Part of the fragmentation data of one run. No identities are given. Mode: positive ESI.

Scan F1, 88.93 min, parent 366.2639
136.8251	8
175.0300	8
197.0702	6
223.1574	7
237.2171	7
252.0781	7
264.2798	7
279.1741	9
281.2862	14
288.2998	12
292.1180	10
294.2611	16
296.1848	7
304.0902	5
306.0791	54
307.3286	13
308.1909	18
309.0383	19
310.2706	5
320.2005	8
322.1984	15
323.0653	9
324.2055	24
325.1158	7
330.1715	6
346.9675	6
348.2000	100
349.1916	40

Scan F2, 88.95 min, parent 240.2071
100.1167	38
141.1314	6
180.0586	8
181.1714	100
181.9813	4
198.1337	6
222.1458	11
223.2550	5

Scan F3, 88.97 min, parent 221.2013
111.1367	3
113.1172	9
129.0998	5
133.1476	4
137.0435	9
143.0007	4
147.1026	12
151.0792	4
161.1745	30
163.2001	8
165.1449	9
173.1950	4
175.1123	11
177.1851	5
179.1102	25
180.0321	6
185.1971	3
193.1586	19
194.0182	9
203.1230	100
204.0764	5

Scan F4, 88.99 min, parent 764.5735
184.1298	19
357.1029	9
507.5246	8
521.5114	13
536.6611	8
563.1547	8
579.5601	18
615.3687	10
623.5859	24
630.6675	11
640.6576	22
648.4732	8
676.7015	14
679.4888	35
680.2063	11
688.6046	10
690.4175	9
702.6082	11
704.5535	43
705.6121	34
706.6129	10
720.5033	10
721.5613	34
728.1508	8
729.6993	26
732.2854	12
746.6398	100
747.9196	16

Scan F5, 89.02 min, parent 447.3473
85.1006	18
99.1143	16
141.1198	63
149.0033	5
289.1293	100
307.1936	30
429.3483	6
431.0947	8

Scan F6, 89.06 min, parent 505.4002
281.1249	8
282.0848	6
283.1462	16
343.1887	10
347.2158	6
359.3999	6
399.3527	5
403.3198	6
405.1562	6
413.4275	7
416.1880	5
417.2214	19
418.0520	6
418.9755	6
421.1892	5
427.4180	6
431.3801	14
445.3759	42
446.4055	15
447.3327	19
461.5204	5
462.3769	8
463.3289	6
469.1577	12
477.2056	7
487.4373	100
488.3204	8
496.8574	19

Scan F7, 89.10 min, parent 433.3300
98.9843	100
149.0237	5
208.9531	26
210.9501	32
212.9471	4
320.9192	5
322.9160	4
433.3282	5

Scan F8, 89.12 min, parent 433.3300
85.1154	22
99.0460	10
127.0656	28
141.0675	34
154.1141	13
155.1527	7
211.0165	8
275.1045	56
289.2473	45
293.2497	17
307.2399	21
318.9661	23
320.9216	94
321.9151	7
322.9429	100
323.8134	7
331.0026	6
345.2520	6
373.2051	34
374.2356	7
375.2838	8
387.3159	7
388.2553	8
389.2766	14
391.2169	6
415.3461	48
416.3470	27
425.0886	8

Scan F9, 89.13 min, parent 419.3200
117.0700	16
149.0234	19
335.8311	3
359.8370	4
360.8392	100
378.8511	5

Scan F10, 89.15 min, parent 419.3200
127.1364	46
149.0730	13
167.0984	3
197.1826	4
221.1495	5
275.1527	100
293.2530	25
297.2203	14
345.0136	9
359.2086	23
360.1232	8
361.0492	11
361.9862	4
363.2073	4
375.1975	7
383.3849	6
401.3171	46
402.3493	9

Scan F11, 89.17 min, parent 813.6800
184.0030	100
208.0177	11
606.7256	10
628.6457	7
715.8263	4
725.7800	5
726.6809	19
728.6898	11
753.8241	8
754.6481	11
755.6541	8
783.7366	4
795.7955	47
796.5258	7
813.6746	61

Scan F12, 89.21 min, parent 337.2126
105.0669	4
189.2399	4
209.1870	5
211.1223	5
223.1795	6
224.2679	4
238.2698	5
239.2635	5
248.2977	5
252.1182	4
253.0409	4
259.0485	4
260.0363	4
271.2907	5
277.2039	29
279.2554	13
283.3084	4
291.3314	4
292.2057	6
293.1219	8
294.6758	5
295.2894	8
301.2983	7
302.2527	4
309.2500	6
310.1758	3
319.1863	100
320.2328	13

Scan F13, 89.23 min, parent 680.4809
345.3394	8
532.2404	7
537.3773	8
544.5813	10
557.7296	8
561.4671	10
579.4626	10
580.4575	8
592.4993	8
593.5259	21
595.1745	25
596.2198	11
608.3790	7
611.8216	7
620.3193	27
621.4071	27
623.2337	11
624.4391	15
627.5537	8
635.0114	14
636.5948	8
637.5213	9
644.9003	18
645.7359	15
650.7483	10
662.5732	100
663.5179	84
669.1880	8

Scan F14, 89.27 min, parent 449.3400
141.1597	49
142.1768	24
143.1241	9
151.1647	7
289.1768	24
290.2412	42
291.1581	52
308.2292	17
309.2287	26
319.2796	9
331.1634	6
333.2215	10
335.2374	7
347.2883	9
359.9957	7
375.2858	8
386.2083	7
389.1722	31
390.2508	7
391.2588	18
393.2643	11
403.4059	11
408.1961	9
413.3558	11
417.3513	7
431.3951	100
432.3461	15
439.7468	8

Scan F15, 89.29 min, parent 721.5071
184.0256	48
461.2610	16
533.6737	15
563.5050	15
580.8271	18
589.4276	18
591.2594	15
593.2800	17
595.4753	100
596.3444	15
597.5808	52
598.7273	25
599.9586	15
602.7598	26
606.6333	40
633.5334	18
636.7927	26
660.7349	38
661.5807	69
662.3544	21
663.3544	28
675.3518	18
678.7194	24
689.4403	16
703.1233	88
703.9193	90
704.7697	85
705.6481	16

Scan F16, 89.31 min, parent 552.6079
296.3465	49
313.1535	14
419.8991	12
492.2648	16
495.4112	10
496.3029	30
534.6412	100
535.6930	78

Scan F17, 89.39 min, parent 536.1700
149.0451	37
167.0557	13
221.0845	8
223.0639	8
239.0949	5
281.0515	49
299.0621	100
302.9088	5
320.9195	12
322.9154	7
341.0178	7
344.9767	10
358.8442	7
359.0293	15
415.0370	52
417.8576	32
433.8531	4
434.8604	7
451.8627	10
476.8708	72
477.8730	5
503.1079	9

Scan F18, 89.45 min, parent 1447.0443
435.1985	8
575.6360	22
577.5510	9
603.6509	11
684.6027	10
826.6466	12
843.5040	9
844.6130	8
845.6031	14
853.6232	55
854.6537	40
855.5571	31
871.6007	100
872.5111	94
873.5269	9
881.8152	25
884.9680	14
899.7069	13
900.8566	14
942.4368	9
1039.0698	9
1289.7593	8
1319.7468	8
1359.8026	18
1384.1392	11
1387.4806	11
1415.8591	10
1428.7706	13

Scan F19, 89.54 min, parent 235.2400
105.0334	4
118.1229	100
193.0207	15
207.0808	3

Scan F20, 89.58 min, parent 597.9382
409.2706	13
427.3267	9
440.2977	13
448.3820	10
449.3839	9
455.2978	15
478.0965	10
480.5872	13
484.4883	9
495.2677	10
496.2385	15
499.2827	14
503.7534	9
507.5224	11
509.9331	13
513.2070	39
523.5486	10
527.2192	11
537.5163	33
538.2290	55
539.4276	32
540.3959	29
545.3135	9
553.4677	13
556.3256	13
579.5120	76
580.4499	97
581.4877	100

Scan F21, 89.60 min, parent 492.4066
343.2296	6
357.3475	6
392.1928	6
394.2343	4
397.4155	6
404.1704	5
405.2073	5
407.3510	10
414.3535	4
416.4141	4
417.1261	4
432.1455	32
433.2148	29
434.2987	16
435.2080	9
445.9603	5
447.3396	100
448.2474	5
449.1878	7
450.3474	7
451.1606	7
457.3379	5
458.1854	4
474.3131	53
475.3280	42
476.1941	5
483.3055	5
484.2480	8

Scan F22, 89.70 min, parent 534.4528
263.9008	6
275.8985	4
288.9100	17
296.3381	3
300.9109	17
304.9029	7
306.9201	12
317.9126	8
318.9237	7
320.9203	7
322.9147	17
347.9233	22
356.8517	5
360.8383	9
390.8566	6
392.8488	3
415.8611	44
416.8634	6
432.8631	4
433.8701	15
434.8693	3
449.8603	6
474.8728	100
475.8740	22
492.8821	43
493.8844	14

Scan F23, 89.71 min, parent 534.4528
348.1376	10
385.1658	11
403.4846	11
415.8899	61
416.9294	22
417.9147	11
420.1043	18
429.3411	10
433.9756	21
447.2816	13
449.1169	38
449.9202	12
457.4546	10
458.4409	13
461.2465	10
474.0442	79
474.9530	76
476.0875	49
477.0830	20
489.9230	19
491.2302	15
492.2332	16
498.6097	18
499.3910	11
504.4994	14
516.3981	100
517.3602	88
518.1135	13

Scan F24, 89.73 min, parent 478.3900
304.9049	11
322.9153	32
360.8395	25
418.8568	10
419.8533	100
437.8663	5

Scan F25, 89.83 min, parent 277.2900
132.0668	29
146.0932	100
203.0469	4
217.1229	5
259.2291	13
260.2443	4

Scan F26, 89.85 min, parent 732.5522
184.0069	100
184.9535	4
547.4603	9
591.6586	8
647.3846	5
669.9163	3
672.0127	6
672.8303	8
674.1781	5
686.7004	3
696.8849	5
713.6246	7
714.7069	22
715.6215	40
716.6227	3

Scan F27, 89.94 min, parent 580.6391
268.3056	4
300.8762	6
302.2639	6
312.3409	5
419.8547	5
449.2823	4
475.3924	4
493.4606	5
495.3062	5
503.2951	6
520.3539	15
521.1555	13
522.3090	9
523.5229	4
535.1995	4
538.1371	10
544.5798	5
562.6802	100
563.6673	67
564.5114	8
572.3038	6

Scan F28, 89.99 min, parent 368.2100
132.1188	100
137.1302	5
200.0338	5
210.2192	5
266.2194	7
267.1283	7
280.1120	5
281.0419	6
283.1512	15
284.0714	6
291.1438	4
298.3410	4
302.2842	5
305.2326	6
308.2350	35
309.2049	13
310.2833	19
321.1909	5
323.4003	5
324.1632	15
324.9843	6
326.3401	17
327.1330	11
332.2665	5
333.2890	6
340.3710	7
350.2474	86
351.2109	32

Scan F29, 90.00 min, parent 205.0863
106.9022	59
110.0607	63
113.8558	78
135.1170	85
151.0436	59
159.1169	100
181.9767	62
187.1497	71
196.0407	61

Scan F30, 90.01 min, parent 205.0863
117.1081	5
120.8935	7
131.1378	9
135.0761	17
145.0948	4
147.0732	17
149.1260	100
159.0643	6
160.1438	9
161.0686	3
163.0057	26
163.9149	8
187.1552	45
188.0883	7

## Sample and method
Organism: Homo sapiens
MS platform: LTQ Orbitrap Velos
Treatment: icMERS-CoV infection
Material: primary human airway epithelial cells
Extract: MPLEx chloroform/methanol, lipid phase
Method: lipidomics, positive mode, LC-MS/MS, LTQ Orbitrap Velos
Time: 48 h
Project: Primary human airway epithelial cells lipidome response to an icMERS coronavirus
